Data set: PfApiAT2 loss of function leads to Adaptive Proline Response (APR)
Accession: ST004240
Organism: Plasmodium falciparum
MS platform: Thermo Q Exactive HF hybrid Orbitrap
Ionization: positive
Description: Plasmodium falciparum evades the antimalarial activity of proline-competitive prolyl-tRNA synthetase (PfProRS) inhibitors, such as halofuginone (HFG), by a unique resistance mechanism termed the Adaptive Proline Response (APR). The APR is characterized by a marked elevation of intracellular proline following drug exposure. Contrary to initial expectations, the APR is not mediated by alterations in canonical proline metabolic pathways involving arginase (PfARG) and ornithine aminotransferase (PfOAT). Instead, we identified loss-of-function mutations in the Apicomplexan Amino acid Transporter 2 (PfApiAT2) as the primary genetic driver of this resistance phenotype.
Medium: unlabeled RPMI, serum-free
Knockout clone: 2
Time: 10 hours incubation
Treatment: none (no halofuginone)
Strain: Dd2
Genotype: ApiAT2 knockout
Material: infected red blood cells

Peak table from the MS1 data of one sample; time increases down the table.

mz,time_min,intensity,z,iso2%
141.000,0.38,3.2e6,1,4
139.122,0.38,3.1e6,1,-
145.169,0.38,2.5e6,1,-
104.107,0.38,9.9e5,1,-
212.074,0.38,9.6e5,1,17
284.330,0.38,6.9e5,1,-
236.071,0.38,5.3e5,-,-
210.058,0.38,3.7e5,-,-
116.082,0.38,3.6e5,-,-
760.582,0.38,3.0e5,1,-
89.034,0.38,2.9e5,-,-
170.026,0.38,2.8e5,-,-
124.087,0.38,1.9e6,-,-
100.112,0.38,1.6e6,1,-
163.133,0.38,1.2e6,-,-
118.065,0.38,9.9e5,-,-
111.092,0.38,7.1e5,-,-
101.071,0.38,4.7e5,-,-
144.138,0.38,4.5e5,1,-
118.123,0.38,4.3e5,-,-
117.139,0.38,3.6e5,-,-
116.107,0.38,3.2e5,-,-
124.087,0.40,2.4e6,-,-
103.131,0.40,2.1e6,-,-
100.112,0.42,8.3e5,-,-
158.027,0.43,3.2e6,-,-
124.087,0.44,3.1e6,-,-
103.131,0.45,1.7e6,-,-
75.093,0.45,3.3e5,-,-
74.094,0.47,6.2e5,-,-
75.093,0.48,3.1e5,-,-
114.092,0.49,2.6e5,-,-
124.087,0.50,3.3e6,-,-
397.165,0.50,3.2e5,1,-
103.131,0.53,1.5e6,-,-
124.087,0.56,4.0e6,-,-
158.027,0.56,2.7e6,-,-
100.112,0.56,6.1e5,-,-
124.087,0.58,3.8e6,-,-
139.123,0.58,1.1e6,-,-
324.076,0.58,5.3e5,1,-
100.112,0.61,5.0e5,-,-
124.087,0.63,4.0e6,-,-
103.131,0.64,9.3e5,-,-
139.123,0.65,8.3e5,-,-
158.027,0.66,2.8e6,-,-
144.982,0.69,3.2e5,-,-
100.112,0.70,4.7e5,-,-
124.087,0.74,4.0e6,-,-
103.131,0.75,7.1e5,-,-
158.027,0.76,2.8e6,-,-
296.045,0.79,1.1e6,1,-
158.027,0.82,3.1e6,-,-
128.143,0.87,3.0e5,-,-
130.159,0.88,6.3e5,-,-
100.112,0.91,3.2e5,-,-
250.987,0.97,6.7e5,-,-
223.988,1.07,3.2e5,-,-
102.128,1.14,2.8e6,-,-
75.100,1.15,5.9e5,-,-
237.960,1.15,3.1e5,-,-
215.978,1.16,1.3e6,1,9
355.063,1.18,2.6e6,1,5
158.027,1.19,3.0e6,-,-
392.373,1.25,3.5e5,-,-
444.298,1.26,3.4e5,1,-
336.309,1.26,3.3e5,1,-
364.341,1.27,1.2e6,1,-
75.100,1.27,4.2e5,-,-
319.284,1.27,3.4e5,1,-
489.356,1.27,5.1e5,1,-
158.027,1.27,3.0e6,-,-
296.045,1.28,7.9e5,-,-
144.982,1.31,2.9e5,-,-
436.399,1.32,3.9e5,1,-
450.415,1.32,3.1e5,1,-
158.027,1.33,3.2e6,-,-
408.368,1.35,1.0e6,1,4
488.324,1.35,3.9e5,1,-
158.027,1.37,3.0e6,-,-
265.003,1.37,3.7e5,-,-
100.076,1.37,3.2e5,-,-
187.225,1.38,7.7e5,-,-
102.128,1.42,1.2e6,-,-
163.133,1.43,1.2e6,-,-
158.027,1.45,3.1e6,-,-
100.076,1.45,3.2e5,1,-
250.987,1.46,9.1e5,-,-
452.394,1.47,4.4e5,1,-
102.128,1.47,1.0e6,-,-
158.027,1.48,3.1e6,-,-
100.076,1.49,3.1e5,-,-
74.096,1.54,2.8e6,-,-
230.140,1.54,5.6e5,-,-
429.318,1.55,4.5e5,1,-
104.107,1.55,4.1e5,-,-
99.864,1.55,2.6e5,-,-
124.087,1.56,4.0e6,-,-
124.087,1.58,3.9e6,-,-
680.580,1.60,5.0e5,-,-
70.950,1.61,5.2e5,-,-
668.617,1.62,4.1e5,1,-
607.556,1.62,3.1e5,-,-
86.096,1.62,2.8e5,-,-
71.175,1.62,3.4e5,-,-
70.950,1.62,2.8e5,-,-
693.541,1.63,3.5e5,1,-
643.527,1.63,3.7e6,1,-
605.550,1.63,2.8e6,1,-
664.585,1.63,2.7e6,1,-
684.554,1.63,2.6e6,1,-
645.543,1.63,2.0e6,1,-
361.273,1.63,1.0e6,1,-
666.601,1.63,9.0e5,1,-
73.394,1.63,8.4e5,-,-
669.544,1.63,8.0e5,1,-
654.565,1.63,6.0e5,1,-
671.560,1.63,5.9e5,1,-
387.288,1.63,5.3e5,1,-
363.288,1.63,5.2e5,-,-
666.513,1.63,5.1e5,-,-
627.534,1.63,5.1e5,-,-
71.062,1.63,5.0e5,-,-
674.570,1.63,4.9e5,1,-
623.561,1.63,4.8e5,-,-
625.518,1.63,4.4e5,-,-
73.618,1.63,4.4e5,-,-
691.526,1.63,3.8e5,1,-
611.184,1.63,3.2e5,1,-
73.170,1.63,3.1e5,-,-
591.534,1.63,3.0e5,1,-
629.549,1.63,2.9e5,1,-
76.284,1.63,2.8e5,-,-
684.201,1.63,2.6e5,1,50
663.452,1.63,3.5e6,1,12
601.518,1.63,2.0e6,1,-
619.528,1.63,1.8e6,1,-
575.502,1.63,1.3e6,1,-
70.951,1.63,1.3e6,-,-
621.545,1.63,1.2e6,1,-
642.514,1.63,1.1e6,-,-
595.529,1.63,1.0e6,-,-
70.727,1.63,8.9e5,-,-
624.555,1.63,8.7e5,-,-
682.538,1.63,8.6e5,1,-
263.236,1.63,6.9e5,-,-
327.288,1.63,5.7e5,1,-
219.174,1.63,3.9e5,-,-
70.839,1.63,3.3e5,-,-
549.487,1.63,3.3e5,-,-
708.509,1.63,3.2e5,1,-
73.505,1.63,3.1e5,-,-
647.559,1.63,2.7e5,-,-
653.552,1.63,2.7e5,-,-
626.571,1.64,1.0e6,1,12
667.527,1.64,9.8e5,1,-
287.236,1.64,6.2e5,1,-
648.555,1.64,5.3e5,1,-
650.570,1.64,4.5e5,1,-
610.183,1.64,4.2e5,-,-
652.586,1.64,4.0e5,1,-
708.555,1.64,2.6e5,1,-
665.511,1.64,1.0e6,-,-
335.257,1.64,6.1e5,1,-
599.503,1.64,5.8e5,1,-
70.503,1.64,5.7e5,-,-
678.564,1.64,3.7e5,-,-
593.514,1.64,3.4e5,-,-
654.507,1.64,2.9e5,-,-
70.726,1.64,2.7e5,-,-
537.166,1.64,2.6e5,-,-
617.512,1.65,2.9e6,1,-
656.524,1.65,1.4e6,1,-
359.257,1.65,4.8e5,1,-
596.532,1.65,4.4e5,1,-
285.221,1.65,4.3e5,-,-
579.524,1.65,4.0e5,-,-
680.477,1.65,4.0e5,-,-
510.436,1.65,3.3e5,-,-
681.482,1.65,3.1e5,1,-
269.226,1.65,2.7e5,1,-
633.484,1.65,2.6e5,-,-
608.524,1.65,2.1e6,1,-
591.498,1.65,5.3e5,-,-
625.558,1.65,3.4e5,-,-
621.309,1.66,1.1e6,1,-
584.524,1.66,7.4e5,1,-
598.540,1.66,5.1e5,1,-
630.508,1.66,3.8e5,1,-
652.551,1.66,3.4e5,-,-
674.534,1.66,3.1e5,-,-
582.509,1.66,2.8e5,1,-
641.512,1.66,2.3e6,-,-
639.496,1.66,1.4e6,1,-
70.810,1.66,1.1e6,-,-
536.165,1.66,4.9e5,-,-
676.549,1.66,4.8e5,1,-
606.510,1.66,3.7e5,1,-
70.809,1.66,3.4e5,-,-
615.496,1.67,1.9e6,1,-
